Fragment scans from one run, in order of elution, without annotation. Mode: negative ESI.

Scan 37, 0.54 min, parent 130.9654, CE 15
++++ > 60 %: m/z 101.691

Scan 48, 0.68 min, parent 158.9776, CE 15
++++ > 60 %: m/z 157.900

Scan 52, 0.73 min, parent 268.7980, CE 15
++++ > 60 %: m/z 211.032	164.943	94.028	85.030	75.012
+++ 25–60 %: m/z 240.283	227.940	214.870	212.866	172.879	156.904	155.909	94.926	71.013

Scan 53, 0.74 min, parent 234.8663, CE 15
++++ > 60 %: m/z 178.042	130.033	115.002	85.030	63.961
+++ 25–60 %: m/z 79.958

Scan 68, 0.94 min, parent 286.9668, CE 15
++++ > 60 %: m/z 167.020
+++ 25–60 %: m/z 124.015
++ 5–25 %: m/z 168.022	96.960	96.020
+ ≤ 5 %: m/z 253.081	219.933	209.091	127.959	125.017	118.023	116.070	98.023	97.024

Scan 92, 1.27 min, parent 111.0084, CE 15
++++ > 60 %: m/z 82.855

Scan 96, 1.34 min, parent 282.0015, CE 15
++++ > 60 %: m/z 282.002
+++ 25–60 %: m/z 202.047	187.005	107.050
++ 5–25 %: m/z 134.063	134.058	119.050	112.002	109.041	108.053	72.009
+ ≤ 5 %: m/z 185.996	106.044	80.962

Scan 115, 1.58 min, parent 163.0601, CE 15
++++ > 60 %: m/z 135.049	133.052	96.022	79.870	79.025	73.032	54.927
+++ 25–60 %: m/z 159.173	145.994	113.079	108.869	105.892

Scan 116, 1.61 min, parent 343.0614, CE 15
++++ > 60 %: m/z 152.011
+++ 25–60 %: m/z 108.021
++ 5–25 %: m/z 213.091	174.088	167.035	139.001	123.043	113.022	85.030
+ ≤ 5 %: m/z 276.052	228.015	153.015	147.835	138.033

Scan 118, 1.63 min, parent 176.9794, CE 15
++++ > 60 %: m/z 138.030	92.028
+++ 25–60 %: m/z 163.026	136.052	135.032
++ 5–25 %: m/z 136.036	120.109	96.018	95.012	92.050	92.012	67.021	66.007

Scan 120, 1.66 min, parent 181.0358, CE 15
++++ > 60 %: m/z 181.035	138.056
+++ 25–60 %: m/z 138.032
++ 5–25 %: m/z 169.040	166.032	148.040	140.035	122.022	120.044	110.036	108.080	108.046	75.934	56.993

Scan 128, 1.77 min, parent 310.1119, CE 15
++++ > 60 %: m/z 178.073
+++ 25–60 %: m/z 133.014
++ 5–25 %: m/z 310.111	232.002	210.945	192.085	181.098	179.076	163.048	129.019	123.043	121.030	108.022	105.020

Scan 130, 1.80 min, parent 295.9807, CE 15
++++ > 60 %: m/z 203.001	148.039	123.044	121.030
+++ 25–60 %: m/z 295.979	224.982	200.986	194.972	172.990	171.982	164.058
++ 5–25 %: m/z 216.025	172.037	108.021

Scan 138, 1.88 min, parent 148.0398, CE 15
++++ > 60 %: m/z 131.033	119.511	63.772

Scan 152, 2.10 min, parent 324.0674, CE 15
++++ > 60 %: m/z 289.078	231.990
+++ 25–60 %: m/z 291.073	234.006	222.098	193.035	190.018	160.038	132.045	127.075	113.023	81.034
++ 5–25 %: m/z 264.091	227.000

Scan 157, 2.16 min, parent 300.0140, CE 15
++++ > 60 %: m/z 176.070	119.050
+++ 25–60 %: m/z 148.076
++ 5–25 %: m/z 300.014	220.060	177.074	149.080	147.044	133.065	131.049	124.007	120.053
+ ≤ 5 %: m/z 146.060	106.042

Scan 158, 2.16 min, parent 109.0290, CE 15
++++ > 60 %: m/z 109.030
++ 5–25 %: m/z 81.035

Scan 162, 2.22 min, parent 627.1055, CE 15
++++ > 60 %: m/z 137.024
+++ 25–60 %: m/z 313.052
++ 5–25 %: m/z 335.032	314.056	175.023	138.027	113.024	93.034
+ ≤ 5 %: m/z 273.004	261.005	193.051	181.047	94.037	85.030

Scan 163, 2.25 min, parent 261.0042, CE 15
++++ > 60 %: m/z 152.011
+++ 25–60 %: m/z 181.049	153.018	109.029
++ 5–25 %: m/z 154.023	135.044	108.021
+ ≤ 5 %: m/z 182.053	180.037	179.034	137.062	136.047	121.029	96.960

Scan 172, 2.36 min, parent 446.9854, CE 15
++++ > 60 %: m/z 212.000
++ 5–25 %: m/z 213.003	132.045	80.965
+ ≤ 5 %: m/z 446.985	213.996	79.957

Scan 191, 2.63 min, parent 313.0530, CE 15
++++ > 60 %: m/z 137.024	93.035
++ 5–25 %: m/z 113.025
+ ≤ 5 %: m/z 138.027	95.014	94.038	94.035	85.032	85.029	57.034

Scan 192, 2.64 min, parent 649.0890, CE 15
++++ > 60 %: m/z 335.034
+++ 25–60 %: m/z 137.024
++ 5–25 %: m/z 336.038	219.026	159.006	93.035
+ ≤ 5 %: m/z 337.038	275.016	233.005	201.015	151.039	138.028	133.014	113.025

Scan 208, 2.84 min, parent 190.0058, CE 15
++++ > 60 %: m/z 107.050
++ 5–25 %: m/z 109.056	108.054
+ ≤ 5 %: m/z 190.005	110.058	106.042	105.034	81.953

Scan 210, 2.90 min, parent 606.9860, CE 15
++++ > 60 %: m/z 187.006
++ 5–25 %: m/z 396.997	188.008	107.050
+ ≤ 5 %: m/z 398.999	398.000	189.000	108.052	79.958

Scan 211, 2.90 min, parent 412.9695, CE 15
++++ > 60 %: m/z 187.006
+++ 25–60 %: m/z 107.050
++ 5–25 %: m/z 188.008
+ ≤ 5 %: m/z 401.115	345.153	333.004	269.049	202.995	193.032	190.015	189.002	132.066	108.052	79.958

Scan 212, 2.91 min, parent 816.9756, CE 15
++++ > 60 %: m/z 187.006
+++ 25–60 %: m/z 396.997
++ 5–25 %: m/z 398.996	398.000	189.001	188.009	107.050
+ ≤ 5 %: m/z 816.974	512.253	432.079	430.915	396.746	187.814	187.239

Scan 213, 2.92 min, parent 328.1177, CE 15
++++ > 60 %: m/z 328.118	268.957	249.939	249.883	218.018	107.049	106.983
+++ 25–60 %: m/z 313.966	211.031	199.063	187.077	121.995	116.034	93.020

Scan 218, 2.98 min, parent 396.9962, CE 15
++++ > 60 %: m/z 187.005
+++ 25–60 %: m/z 107.050
++ 5–25 %: m/z 188.009
+ ≤ 5 %: m/z 189.001	144.061	108.052	80.964	79.958

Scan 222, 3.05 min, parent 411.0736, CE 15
++++ > 60 %: m/z 150.055
+++ 25–60 %: m/z 216.026	194.044	93.035
++ 5–25 %: m/z 198.015	195.047	172.037	151.058	149.048
+ ≤ 5 %: m/z 217.029	199.020	148.039	121.031	118.029

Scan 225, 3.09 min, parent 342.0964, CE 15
++++ > 60 %: m/z 342.096
++ 5–25 %: m/z 124.007	79.957
+ ≤ 5 %: m/z 269.069	191.106	150.993	125.011	106.981	93.973	81.954	80.966

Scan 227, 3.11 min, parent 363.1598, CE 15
++++ > 60 %: m/z 363.160	318.074	278.044	267.131
+++ 25–60 %: m/z 292.058	282.076	255.054	149.985	138.033
++ 5–25 %: m/z 319.077	296.093	292.066	145.101	124.007

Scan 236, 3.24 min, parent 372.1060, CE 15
++++ > 60 %: m/z 292.152
+++ 25–60 %: m/z 372.104
++ 5–25 %: m/z 293.155	191.071	135.044
+ ≤ 5 %: m/z 274.141	274.131	222.113	199.096	150.029	136.048	135.039	122.038	108.021

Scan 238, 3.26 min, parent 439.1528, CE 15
++++ > 60 %: m/z 219.135
+++ 25–60 %: m/z 149.060	113.024
++ 5–25 %: m/z 349.434	267.119	249.105	231.101	204.112	199.093	193.122	135.045	115.040	103.001	99.012

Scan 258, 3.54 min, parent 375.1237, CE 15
++++ > 60 %: m/z 359.129	334.075	297.117	265.913	155.108	134.037
+++ 25–60 %: m/z 309.129	234.133	199.131	187.077	137.098	120.959	113.023	103.004

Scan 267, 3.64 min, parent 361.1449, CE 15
++++ > 60 %: m/z 361.147
+++ 25–60 %: m/z 287.985	274.111	220.083	178.016	113.023
++ 5–25 %: m/z 344.153	315.149	187.134	185.118	177.003	175.061	127.113	122.987

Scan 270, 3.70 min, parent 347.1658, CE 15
++++ > 60 %: m/z 347.170
+++ 25–60 %: m/z 262.900	205.061	188.864	157.015	113.025	96.950
++ 5–25 %: m/z 335.205	281.029	205.051	201.089	162.905	154.075	125.027

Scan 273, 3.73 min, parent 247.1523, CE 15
++++ > 60 %: m/z 233.056	221.961	205.121	184.105	135.034	117.934
+++ 25–60 %: m/z 234.929	182.121	163.040	154.012	152.914	138.985	116.925	93.049

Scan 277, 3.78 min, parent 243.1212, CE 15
++++ > 60 %: m/z 142.066
++ 5–25 %: m/z 168.044	143.069	140.051
+ ≤ 5 %: m/z 243.121	207.101	169.048	163.114	163.077	141.052	129.056	116.049	100.004	69.034

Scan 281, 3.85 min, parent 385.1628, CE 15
++++ > 60 %: m/z 385.163
+++ 25–60 %: m/z 96.960
+ ≤ 5 %: m/z 312.338	285.830	209.115	180.972	120.059	98.956	97.959	95.010	91.056	89.025	85.027	79.958

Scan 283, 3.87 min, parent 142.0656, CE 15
++++ > 60 %: m/z 142.064	125.927
+++ 25–60 %: m/z 127.057	116.043	115.042

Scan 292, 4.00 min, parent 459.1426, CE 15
++++ > 60 %: m/z 239.127
+++ 25–60 %: m/z 283.115
++ 5–25 %: m/z 413.118	284.117	241.133	240.133	193.035	137.095	113.026	85.033
+ ≤ 5 %: m/z 197.114	163.075	163.025	99.011

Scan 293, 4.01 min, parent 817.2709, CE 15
++++ > 60 %: m/z 471.179	401.132	399.162	397.149
+++ 25–60 %: m/z 817.264	779.789	735.198	707.544	533.155	497.547	421.107	399.154	391.110	113.022

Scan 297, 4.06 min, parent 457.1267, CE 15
++++ > 60 %: m/z 239.128	237.112
+++ 25–60 %: m/z 283.118	281.100	113.025
++ 5–25 %: m/z 302.870	283.110	195.139	133.105	131.037	123.081	101.025	95.014	85.029

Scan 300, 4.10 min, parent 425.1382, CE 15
++++ > 60 %: m/z 425.139	205.122
+++ 25–60 %: m/z 249.110	204.114
++ 5–25 %: m/z 363.139	248.102	206.124	190.098	137.057	136.052	135.044	113.024	95.014	85.030

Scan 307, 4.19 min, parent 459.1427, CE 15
++++ > 60 %: m/z 239.127	113.026
++ 5–25 %: m/z 430.186	429.267	349.202	306.992	285.075	283.115	221.116	193.035	175.023	145.932	95.013	85.029

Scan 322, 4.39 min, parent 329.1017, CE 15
++++ > 60 %: m/z 177.127
++ 5–25 %: m/z 329.104	301.068	178.131	124.990
+ ≤ 5 %: m/z 245.834	221.115	216.935	197.004	179.031	178.137	158.037	148.045	124.995

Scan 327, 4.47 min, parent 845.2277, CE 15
++++ > 60 %: m/z 433.102
+++ 25–60 %: m/z 257.077
++ 5–25 %: m/z 435.118	434.109	411.122	271.094	213.087
+ ≤ 5 %: m/z 845.227	829.044	389.084	299.085	258.082	231.099	133.012

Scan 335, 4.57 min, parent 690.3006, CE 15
++++ > 60 %: m/z 690.301	514.274
+++ 25–60 %: m/z 515.278
++ 5–25 %: m/z 516.273
+ ≤ 5 %: m/z 517.279	516.285

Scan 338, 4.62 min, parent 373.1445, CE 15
++++ > 60 %: m/z 373.141	242.981	202.976	190.094	184.006
+++ 25–60 %: m/z 267.024	235.083	221.115	197.112	170.889	164.035	154.058	129.876	122.925

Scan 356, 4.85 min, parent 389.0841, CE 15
++++ > 60 %: m/z 389.084	235.096	180.042
+++ 25–60 %: m/z 233.079	167.034
++ 5–25 %: m/z 307.115	294.106	250.118	248.103	218.093	166.025	165.018	152.010	137.023

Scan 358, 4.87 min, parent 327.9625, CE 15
++++ > 60 %: m/z 327.964	283.975	255.982	233.082	215.000	205.120	135.046
+++ 25–60 %: m/z 239.985	219.058	201.093	185.019	175.075	137.022	136.048

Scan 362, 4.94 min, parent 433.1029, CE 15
++++ > 60 %: m/z 257.077	213.088	189.091
+++ 25–60 %: m/z 211.072
++ 5–25 %: m/z 433.106	259.078	258.079	231.099	229.185	229.080	214.091	209.055	190.097
+ ≤ 5 %: m/z 351.046

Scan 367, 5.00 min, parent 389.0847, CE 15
++++ > 60 %: m/z 267.131	169.122
+++ 25–60 %: m/z 389.082	304.004	287.058	267.123	215.128	195.065	180.043	167.036	138.033
++ 5–25 %: m/z 235.098	228.151	182.059

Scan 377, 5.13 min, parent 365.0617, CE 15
++++ > 60 %: m/z 213.088	189.090
+++ 25–60 %: m/z 365.061	257.075	211.073
++ 5–25 %: m/z 258.081	231.097	212.079	209.056	190.094	187.075	145.103
+ ≤ 5 %: m/z 191.098	151.038

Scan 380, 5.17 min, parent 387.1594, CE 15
++++ > 60 %: m/z 211.132
++ 5–25 %: m/z 212.135	113.025
+ ≤ 5 %: m/z 344.210	329.292	194.126	193.123	175.023	169.122	168.147	167.142	95.014	85.030	73.029

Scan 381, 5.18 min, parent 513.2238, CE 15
++++ > 60 %: m/z 513.224	337.197
+++ 25–60 %: m/z 336.190	179.106
++ 5–25 %: m/z 338.200	322.174	319.185	175.022	164.083	157.086	150.068	113.024	99.008	85.030

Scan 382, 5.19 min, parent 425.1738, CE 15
++++ > 60 %: m/z 219.137
+++ 25–60 %: m/z 263.126
++ 5–25 %: m/z 425.174	264.130	220.139	218.130	151.076	150.064	149.060	136.052
+ ≤ 5 %: m/z 383.133	306.329	262.117	183.115

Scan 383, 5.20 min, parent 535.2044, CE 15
++++ > 60 %: m/z 535.203	359.177
+++ 25–60 %: m/z 360.180
++ 5–25 %: m/z 358.173	345.157	344.153	163.077	150.070
+ ≤ 5 %: m/z 431.127	361.183	344.160	335.178	151.074	99.008

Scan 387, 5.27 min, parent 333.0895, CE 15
++++ > 60 %: m/z 165.054
+++ 25–60 %: m/z 265.103
++ 5–25 %: m/z 266.107	255.063	222.118	207.854	166.058	163.040	159.102	121.065	109.028
+ ≤ 5 %: m/z 219.093	217.008	209.153

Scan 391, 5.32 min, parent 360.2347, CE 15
++++ > 60 %: m/z 360.234
++ 5–25 %: m/z 342.232	315.190	313.202	299.165	255.178	229.838	214.020	190.059	187.134	186.229	160.922	158.148	124.005

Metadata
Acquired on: Waters SYNAPT G2-S
